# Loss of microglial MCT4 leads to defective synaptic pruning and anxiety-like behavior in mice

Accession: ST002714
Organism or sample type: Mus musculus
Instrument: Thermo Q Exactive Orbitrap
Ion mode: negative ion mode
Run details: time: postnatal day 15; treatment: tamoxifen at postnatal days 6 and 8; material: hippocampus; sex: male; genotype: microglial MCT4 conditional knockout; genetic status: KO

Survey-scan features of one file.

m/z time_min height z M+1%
279.083 0.57 8.3e4 - -
241.011 0.57 7.9e4 - -
628.081 0.57 7.7e4 - -
105.018 0.57 7.3e4 - -
433.942 0.57 7.1e4 - -
238.939 0.57 6.7e4 - -
112.953 0.57 6.4e4 - -
233.077 0.57 6.1e4 - -
263.070 0.57 6.0e4 - -
203.066 0.57 5.8e4 - -
357.947 0.57 5.8e4 - -
253.049 0.57 5.7e4 - -
289.115 0.57 5.7e4 - -
726.059 0.57 5.7e4 - -
333.049 0.57 5.5e4 - -
258.038 0.57 5.4e4 - -
315.081 0.57 5.4e4 - -
547.120 0.57 5.3e4 - -
656.145 0.57 5.3e4 - -
523.075 0.57 5.0e4 - -
400.041 0.57 4.9e4 - -
163.839 0.57 4.7e4 - -
376.065 0.57 4.4e4 - -
466.998 0.57 4.3e4 - -
429.058 0.57 4.1e4 - -
372.081 0.57 4.1e4 - -
193.034 0.57 4.0e4 - -
290.099 0.57 3.9e4 - -
245.970 0.57 3.8e4 - -
229.082 0.57 3.7e4 - -
684.011 0.57 3.7e4 - -
95.951 0.57 3.7e4 - -
287.840 0.57 3.7e4 - -
586.034 0.57 3.6e4 - -
222.968 0.57 3.4e4 - -
525.068 0.57 3.2e4 - -
585.075 0.57 3.0e4 - -
240.937 0.57 2.7e4 - -
299.942 0.57 2.5e4 - -
418.032 0.57 2.4e4 - -
150.888 0.57 2.0e4 - -
187.000 0.58 1.0e5 - -
182.058 0.58 9.8e4 - -
204.003 0.58 9.6e4 - -
219.977 0.58 9.5e4 - -
153.867 0.58 8.5e4 - -
470.130 0.58 7.9e4 - -
530.105 0.58 7.5e4 - -
142.997 0.58 7.4e4 - -
519.030 0.58 7.4e4 - -
290.088 0.58 7.3e4 - -
502.030 0.58 7.2e4 - -
72.991 0.58 7.1e4 - -
98.965 0.58 7.1e4 - -
122.984 0.58 7.0e4 - -
189.039 0.58 6.8e4 - -
321.087 0.58 6.0e4 - -
242.991 0.58 6.0e4 - -
219.969 0.58 5.8e4 - -
320.055 0.58 5.5e4 - -
587.118 0.58 5.5e4 - -
309.046 0.58 5.4e4 - -
226.011 0.58 5.0e4 - -
224.924 0.58 5.0e4 - -
138.889 0.58 4.7e4 - -
163.024 0.58 4.7e4 - -
206.001 0.58 4.6e4 - -
363.034 0.58 4.0e4 - -
155.864 0.58 3.9e4 - -
183.970 0.58 3.6e4 - -
331.046 0.58 3.3e4 - -
231.098 0.58 3.3e4 - -
643.049 0.58 3.2e4 - -
254.078 0.58 2.6e4 - -
345.024 0.58 2.0e4 - -
489.141 0.59 9.0e4 - -
241.059 0.59 8.9e4 - -
175.987 0.59 8.9e4 - -
199.037 0.59 7.0e4 - -
542.009 0.59 6.7e4 - -
479.092 0.59 6.2e4 - -
630.161 0.59 4.9e4 - -
413.073 0.59 4.7e4 - -
223.926 0.59 4.6e4 - -
217.082 0.59 4.4e4 - -
152.533 0.59 4.3e4 - -
566.105 0.59 3.8e4 - -
100.002 0.59 3.6e4 - -
76.519 0.59 2.8e4 - -
361.996 0.59 2.1e4 - -
529.121 0.59 9.9e4 - -
281.068 0.59 7.9e4 - -
613.159 0.59 7.0e4 - -
751.116 0.59 6.2e4 - -
134.045 0.59 6.0e4 - -
315.096 0.59 5.9e4 - -
92.926 0.59 4.8e4 - -
239.937 0.59 4.7e4 - -
334.082 0.59 4.2e4 - -
133.990 0.59 3.6e4 - -
177.984 0.59 3.2e4 - -
288.120 0.59 2.8e4 - -
247.013 0.59 2.7e4 - -
94.923 0.59 2.5e4 - -
466.014 0.59 2.4e4 - -
586.095 0.60 8.6e4 - -
197.969 0.60 4.5e4 - -
356.029 0.60 1.6e4 - -
199.967 0.61 1.4e4 - -
303.012 0.61 1.2e4 - -
328.058 0.62 8.4e4 - -
347.102 0.62 8.0e4 - -
154.927 0.62 7.9e4 - -
247.970 0.62 7.9e4 - -
137.034 0.62 3.5e4 - -
189.863 0.62 1.9e4 - -
259.970 0.62 5.7e4 - -
91.028 0.62 5.1e4 - -
244.059 0.62 3.9e4 - -
177.967 0.62 3.8e4 - -
254.958 0.62 3.8e4 - -
170.892 0.62 3.1e4 - -
192.958 0.62 3.1e4 - -
249.966 0.62 2.8e4 - -
331.071 0.62 2.8e4 - -
150.947 0.62 2.3e4 - -
161.893 0.62 2.2e4 - -
143.070 0.62 2.1e4 - -
211.038 0.62 1.9e4 - -
164.894 0.62 1.6e4 - -
217.988 0.62 1.5e4 - -
158.892 0.62 1.5e4 - -
236.971 0.63 6.8e4 - -
194.937 0.63 5.6e4 - -
99.005 0.63 5.4e4 - -
202.002 0.63 4.4e4 - -
201.024 0.63 3.9e4 - -
537.051 0.63 3.8e4 - -
536.066 0.63 3.6e4 - -
193.962 0.63 3.2e4 - -
95.979 0.63 2.7e4 - -
240.943 0.63 2.5e4 - -
123.055 0.63 2.2e4 - -
252.065 0.63 2.0e4 - -
121.039 0.63 1.7e4 - -
105.044 0.63 1.5e4 - -
207.105 0.63 1.4e4 - -
100.998 0.63 9.9e4 - -
221.029 0.63 8.6e4 - -
217.029 0.63 7.8e4 - -
177.039 0.63 4.2e4 - -
334.125 0.63 4.0e4 - -
65.013 0.63 2.2e4 - -
103.002 0.64 9.0e4 - -
155.045 0.64 6.3e4 - -
292.058 0.64 5.7e4 - -
272.999 0.64 4.1e4 - -
722.042 0.64 1.0e5 - -
521.032 0.64 9.3e4 - -
282.119 0.64 8.9e4 - -
640.070 0.64 8.0e4 - -
112.986 0.64 7.6e4 - -
346.074 0.64 7.4e4 - -
316.116 0.64 6.7e4 - -
284.098 0.64 6.4e4 - -
430.953 0.64 5.9e4 - -
121.990 0.64 5.9e4 - -
291.130 0.64 5.8e4 - -
536.997 0.64 5.7e4 - -
254.087 0.64 5.6e4 - -
137.985 0.64 5.4e4 - -
281.996 0.64 4.8e4 - -
141.018 0.64 4.3e4 - -
112.984 0.64 4.1e4 - -
307.114 0.64 3.4e4 - -
433.037 0.64 3.3e4 - -
346.989 0.64 3.1e4 - -
96.008 0.64 2.5e4 - -
93.969 0.64 2.1e4 - -
108.011 0.65 8.3e4 - -
113.034 0.65 7.6e4 - -
381.109 0.65 6.9e4 - -
243.038 0.65 6.5e4 - -
268.103 0.65 6.3e4 - -
429.955 0.65 4.5e4 - -
299.102 0.65 4.3e4 - -
80.964 0.65 4.1e4 - -
271.060 0.65 3.1e4 - -
169.060 0.65 3.0e4 - -
254.033 0.65 3.0e4 - -
410.126 0.66 9.8e4 - -
285.112 0.66 8.0e4 - -
72.007 0.66 7.0e4 - -
250.019 0.66 5.3e4 - -
101.070 0.66 2.3e4 - -
220.118 0.66 1.0e5 - -
892.258 0.66 6.9e4 - -
113.023 0.66 4.8e4 - -
143.034 0.66 3.8e4 - -
165.033 0.67 9.7e4 - -
